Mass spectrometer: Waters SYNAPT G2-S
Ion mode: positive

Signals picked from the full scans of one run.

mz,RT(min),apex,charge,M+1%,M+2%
473.9306,7.88,2.8e2,-,-,-
721.4957,7.94,1.2e3,-,-,-
212.1028,7.94,9.0e2,-,-,-
124.0875,7.94,6.4e2,-,-,-
125.0707,7.94,5.5e2,-,-,-
231.2513,7.94,4.6e2,-,-,-
280.0989,7.94,4.0e2,-,-,-
401.2360,7.94,4.0e2,-,-,-
309.1876,7.94,3.4e2,-,-,-
158.0124,7.94,3.2e2,-,-,-
495.9219,8.02,9.5e2,-,-,-
256.9639,8.02,9.1e2,-,-,-
271.2007,8.02,7.9e2,-,-,-
479.9548,8.02,5.7e2,-,-,-
164.1281,8.02,5.3e2,-,-,-
350.9260,8.02,5.1e2,-,-,-
326.9386,8.02,4.8e2,-,-,-
368.4238,8.02,4.7e2,-,-,-
781.1388,8.02,4.6e2,-,-,-
343.2945,8.02,4.1e2,-,-,-
139.1236,8.02,4.0e2,-,-,-
294.9867,8.02,3.9e2,-,-,-
341.0121,8.02,3.6e2,-,-,-
236.1633,8.02,3.1e2,-,-,-
118.0657,8.08,1.2e3,-,-,-
203.9314,8.08,1.1e3,-,-,-
345.0397,8.08,9.6e2,-,-,-
249.0366,8.08,8.5e2,-,-,-
435.9791,8.08,7.8e2,-,-,-
268.2626,8.08,6.7e2,-,-,-
187.9572,8.08,6.0e2,-,-,-
658.8965,8.08,5.6e2,-,-,-
137.0605,8.08,4.5e2,-,-,-
451.9513,8.08,4.4e2,-,-,-
322.2120,8.08,4.2e2,-,-,-
316.9811,8.08,3.6e2,-,-,-
292.1904,8.08,3.3e2,-,-,-
259.2811,8.08,3.1e2,-,-,-
239.1487,8.08,3.0e2,-,-,-
148.0047,8.16,1.1e3,-,-,-
140.0020,8.16,1.1e3,-,-,-
310.9715,8.16,1.0e3,-,-,-
495.9269,8.16,9.6e2,-,-,-
125.0260,8.16,8.5e2,-,-,-
620.9287,8.16,7.7e2,-,-,-
636.9055,8.16,7.5e2,-,-,-
147.9913,8.16,7.3e2,-,-,-
398.0194,8.16,7.2e2,-,-,-
310.9617,8.16,6.5e2,-,-,-
220.0285,8.16,6.4e2,-,-,-
398.0322,8.16,5.9e2,-,-,-
220.1170,8.16,5.4e2,-,-,-
479.9486,8.16,5.2e2,-,-,-
324.3242,8.16,4.8e2,-,-,-
121.0650,8.16,4.0e2,-,-,-
191.1393,8.16,3.2e2,-,-,-
160.1814,8.16,3.2e2,-,-,-
178.1232,8.16,3.0e2,-,-,-
273.0053,8.21,1.1e3,-,-,-
800.2476,8.21,9.8e2,-,-,-
101.0087,8.21,8.9e2,-,-,-
166.1076,8.21,8.8e2,-,-,-
762.2014,8.21,8.4e2,-,-,-
287.1645,8.21,7.9e2,-,-,-
126.1282,8.21,7.6e2,-,-,-
489.9098,8.21,7.5e2,-,-,-
226.1435,8.21,6.6e2,-,-,-
240.9857,8.21,6.4e2,-,-,-
190.1438,8.21,6.3e2,-,-,-
369.2474,8.21,6.2e2,-,-,-
114.0918,8.21,5.4e2,-,-,-
346.0431,8.21,4.8e2,-,-,-
232.1160,8.21,4.7e2,-,-,-
245.9704,8.21,4.7e2,-,-,-
341.0220,8.21,4.5e2,-,-,-
195.1143,8.21,4.5e2,-,-,-
779.1363,8.21,4.3e2,-,-,-
497.9225,8.21,4.3e2,-,-,-
230.1392,8.21,4.2e2,-,-,-
312.2263,8.21,4.0e2,-,-,-
152.1071,8.21,3.9e2,-,-,-
296.2947,8.21,3.6e2,-,-,-
270.1809,8.21,3.3e2,-,-,-
381.2520,8.21,3.1e2,-,-,-
512.4159,8.21,3.0e2,-,-,-
231.0836,8.21,2.8e2,-,-,-
121.0399,8.27,1.1e3,-,-,-
309.1758,8.27,8.8e2,-,-,-
203.0380,8.27,7.3e2,-,-,-
469.0456,8.27,6.9e2,-,-,-
125.1124,8.27,5.8e2,-,-,-
218.0418,8.27,5.5e2,-,-,-
339.0485,8.27,4.9e2,-,-,-
170.1358,8.27,4.7e2,-,-,-
206.1019,8.27,4.7e2,-,-,-
265.0757,8.27,4.2e2,-,-,-
157.1349,8.27,3.6e2,-,-,-
219.1870,8.27,3.6e2,-,-,-
340.1951,8.27,3.2e2,-,-,-
143.0317,8.35,8.3e2,-,-,-
